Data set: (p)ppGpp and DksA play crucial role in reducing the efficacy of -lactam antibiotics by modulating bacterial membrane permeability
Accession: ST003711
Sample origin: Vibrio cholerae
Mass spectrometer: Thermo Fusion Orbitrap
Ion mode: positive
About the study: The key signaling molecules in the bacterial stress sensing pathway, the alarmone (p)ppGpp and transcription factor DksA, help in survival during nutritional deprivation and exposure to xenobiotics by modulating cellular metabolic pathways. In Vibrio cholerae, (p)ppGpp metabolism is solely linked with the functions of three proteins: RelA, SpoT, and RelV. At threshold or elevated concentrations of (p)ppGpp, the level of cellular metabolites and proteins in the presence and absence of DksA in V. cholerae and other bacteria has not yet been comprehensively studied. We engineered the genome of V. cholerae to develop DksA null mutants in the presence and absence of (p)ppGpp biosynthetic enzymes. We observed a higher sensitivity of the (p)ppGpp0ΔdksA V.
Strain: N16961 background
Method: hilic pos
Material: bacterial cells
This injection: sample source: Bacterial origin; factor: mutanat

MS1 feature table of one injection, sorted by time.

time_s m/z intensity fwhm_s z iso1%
82 480.3088 9.4e6 7 1 26
82 332.3314 7.9e6 7 1 25
82 452.2774 7.7e6 7 1 24
82 318.3004 7.2e6 7 1 19
82 330.3368 5.1e6 7 1 21
82 246.2429 4.2e6 7 1 16
82 346.3317 2.9e6 7 1 21
82 374.3629 1.6e6 7 1 22
82 356.3523 1.5e6 7 1 24
82 256.2999 1.3e6 5 1 18
82 426.2615 1.2e6 7 - -
82 343.2956 6.5e5 7 - -
82 492.2487 5.9e5 5 - -
82 258.2792 5.7e5 5 1 17
82 337.1048 4.8e5 7 1 18
82 518.2644 4.7e5 7 - -
82 490.2331 4.1e5 5 1 27
82 299.1491 2.6e5 7 - -
82 306.2639 2.3e5 7 - -
82 400.3786 2.2e5 7 - -
82 362.3265 2.0e5 7 1 18
82 358.3679 2.0e5 7 1 22
82 244.2635 1.7e5 5 - -
82 316.3211 1.5e5 7 1 18
82 288.2897 1.4e5 7 - -
82 476.2747 1.2e5 9 - -
82 402.3943 1.1e5 7 - -
82 165.0758 1.1e5 7 - -
82 372.3473 1.0e5 7 - -
82 316.1756 9.9e4 7 - -
82 335.2541 9.0e4 7 - -
82 502.2907 8.1e4 5 - -
84 230.2479 1.6e6 7 1 16
84 530.2047 1.1e5 7 1 26
84 556.2201 8.9e4 7 - -
86 453.3435 3.9e5 12 1 27
86 288.2534 1.5e5 14 1 16
86 378.2154 1.5e5 14 - -
86 491.2994 1.3e5 11 1 24
86 566.4276 1.3e5 11 1 31
88 340.2596 5.6e5 16 1 19
88 285.2285 2.9e5 11 1 16
88 265.1313 1.7e5 12 1 14
88 262.2377 1.7e5 18 1 13
88 398.3126 1.3e5 12 1 21
88 245.1860 9.4e4 16 1 15
89 227.1755 6.4e5 14 1 13
89 298.0969 2.4e5 21 1 12
91 136.9402 1.3e5 28 - -
93 296.1356 1.4e6 23 1 14
95 112.8958 2.0e5 19 - -
102 79.0214 4.2e5 16 1 3
102 754.9257 1.1e5 11 - -
102 756.9228 9.1e4 11 - -
102 752.9286 9.0e4 11 - -
105 218.2116 1.0e6 34 1 14
105 311.0987 5.2e5 23 1 13
107 137.0459 8.5e4 28 - -
111 168.0656 1.1e5 12 1 11
118 730.0020 1.3e5 60 1 8
123 480.3086 4.2e5 12 1 24
123 733.9961 3.2e5 60 - -
123 731.9990 2.7e5 60 - -
123 304.2999 1.2e5 11 1 22
125 735.9932 2.7e5 60 - -
125 737.9903 1.5e5 60 1 7
127 454.2929 5.3e5 12 1 24
130 452.2773 2.9e5 18 1 23
139 393.2862 1.6e6 11 1 22
139 432.2382 9.3e5 12 1 26
139 415.2116 5.5e5 12 1 27
139 376.2595 2.6e5 12 1 23
139 718.0575 1.1e5 46 - -
139 660.0636 1.0e5 47 - -
141 554.0573 2.8e5 44 1 53
141 179.0406 2.3e5 28 - -
141 391.0536 1.9e5 44 - -
141 550.0632 1.5e5 46 - -
141 872.0765 1.2e5 40 - -
141 876.0707 9.8e4 42 - -
146 713.0674 4.5e6 44 - -
146 709.0733 1.9e6 44 1 8
146 707.0760 4.5e5 44 1 7
146 712.0672 3.3e5 44 - -
146 553.0588 2.9e5 40 - -
146 551.0617 2.0e5 42 - -
146 875.0722 1.3e5 40 - -
146 605.0635 1.2e5 46 1 56
146 658.0667 9.9e4 44 - -
146 871.0780 8.3e4 42 - -
148 285.0471 5.4e5 42 - -
148 287.0441 3.6e5 42 - -
148 552.0602 3.5e5 44 - -
148 283.0500 3.3e5 44 - -
148 393.0506 1.9e5 44 - -
148 448.0508 1.3e5 44 - -
148 389.0565 8.3e4 42 - -
149 342.0444 2.0e5 40 - -
149 501.0541 1.6e5 44 1 9
149 289.0411 1.1e5 40 - -
149 181.0376 8.9e4 40 - -
151 340.0474 5.1e5 40 - -
151 177.0435 2.7e5 40 - -
151 232.0438 7.8e4 39 - -
153 711.0704 3.8e6 44 - -
153 715.0644 3.6e6 44 1 7
153 719.0580 8.6e5 44 1 5
153 338.0504 6.2e5 40 - -
153 714.0640 3.7e5 44 - -
153 336.0533 3.0e5 42 - -
153 179.0406 2.6e5 14 - -
153 499.0570 2.1e5 44 - -
153 446.0537 2.1e5 42 - -
153 444.0568 1.8e5 44 - -
153 497.0600 1.7e5 44 - -
153 873.0752 1.6e5 40 - -
153 874.0736 1.4e5 42 - -
153 395.0477 9.4e4 44 - -
156 393.2862 3.7e6 7 1 22
156 432.2383 1.9e6 7 1 27
156 415.2117 1.3e6 7 1 27
156 376.2596 8.4e5 7 1 23
156 113.0347 2.2e5 12 - -
156 434.3126 1.5e5 7 1 23
156 245.0768 1.4e5 14 1 13
160 268.1042 1.2e7 18 1 11
160 137.0459 9.0e6 11 1 5
160 124.0394 4.7e6 9 1 6
160 404.1426 6.3e5 9 1 16
160 326.1096 4.6e5 23 1 14
160 136.0619 4.4e5 19 1 4
160 273.0843 3.9e5 7 1 10
160 138.0429 1.3e5 11 1 6
162 231.1704 5.0e5 7 1 11
162 269.1015 2.0e5 18 1 8
162 364.0654 2.0e5 12 1 13
162 302.2075 1.6e5 7 1 17
162 356.9653 1.1e5 11 1 10
162 266.0885 9.9e4 18 1 12
162 159.0278 9.8e4 11 - -
163 175.0018 1.0e6 11 1 6
163 291.0490 3.5e5 19 - -
165 311.1462 8.1e4 14 - -
167 230.2479 1.8e5 12 1 14
169 331.1248 1.4e5 7 - -
170 473.2647 1.3e5 18 1 30
172 332.2180 1.5e5 11 1 17
174 112.8958 1.6e5 23 - -
174 221.1698 1.4e5 12 2 30
174 217.1547 1.2e5 7 - -
176 288.1918 2.7e5 9 1 15
179 589.1642 2.1e6 9 1 24
179 573.1903 1.7e6 9 1 24
179 551.2081 7.9e5 9 1 25
179 298.0898 6.8e5 11 1 13
179 321.1656 6.7e5 9 1 13
181 276.1078 7.4e6 9 1 12
181 314.0637 4.9e6 9 1 13
181 334.1609 8.7e5 11 1 14
181 352.0195 3.0e5 11 1 13
181 186.0761 2.5e5 9 1 9
181 627.1199 1.4e5 7 1 27
181 138.0550 1.3e5 9 1 7
181 336.0455 9.7e4 11 1 17
181 425.9520 9.2e4 11 1 10
181 665.0756 7.7e4 7 1 26
183 387.1510 4.5e5 9 1 16
185 359.2288 2.5e5 7 1 15
186 112.0507 8.7e5 19 - -
188 302.1963 6.8e6 7 1 16
188 220.1180 5.7e5 7 1 9
188 223.0938 4.2e5 16 1 9
188 233.1496 2.8e5 7 - -
188 258.1700 1.4e5 7 - -
188 231.1703 9.8e4 7 1 13
190 150.0064 9.9e4 18 1 5
197 202.1802 7.4e6 25 1 11
199 380.1312 2.2e5 9 1 14
201 380.9765 1.0e5 32 - -
206 291.0700 3.8e5 30 - -
206 220.1179 1.2e5 9 1 11
208 138.0492 3.4e5 26 - -
209 309.0421 3.6e5 28 - -
211 139.0503 5.6e5 11 1 7
213 575.1248 1.1e6 23 1 21
213 559.1507 1.8e5 23 1 21
213 613.0805 9.6e4 26 1 23
213 917.1380 8.0e4 25 1 36
215 137.0459 6.8e6 26 - -
215 269.0881 4.3e6 26 1 12
215 537.1691 1.8e6 23 1 22
215 267.0724 2.5e5 26 - -
215 285.0829 1.1e5 26 - -
216 307.0440 5.1e6 28 1 11
216 327.1412 6.1e5 26 1 13
216 305.0283 1.5e5 26 - -
216 138.0429 1.0e5 26 - -
216 314.1459 9.3e4 28 - -
224 420.1375 1.3e5 12 1 20
224 458.0934 9.0e4 14 1 17
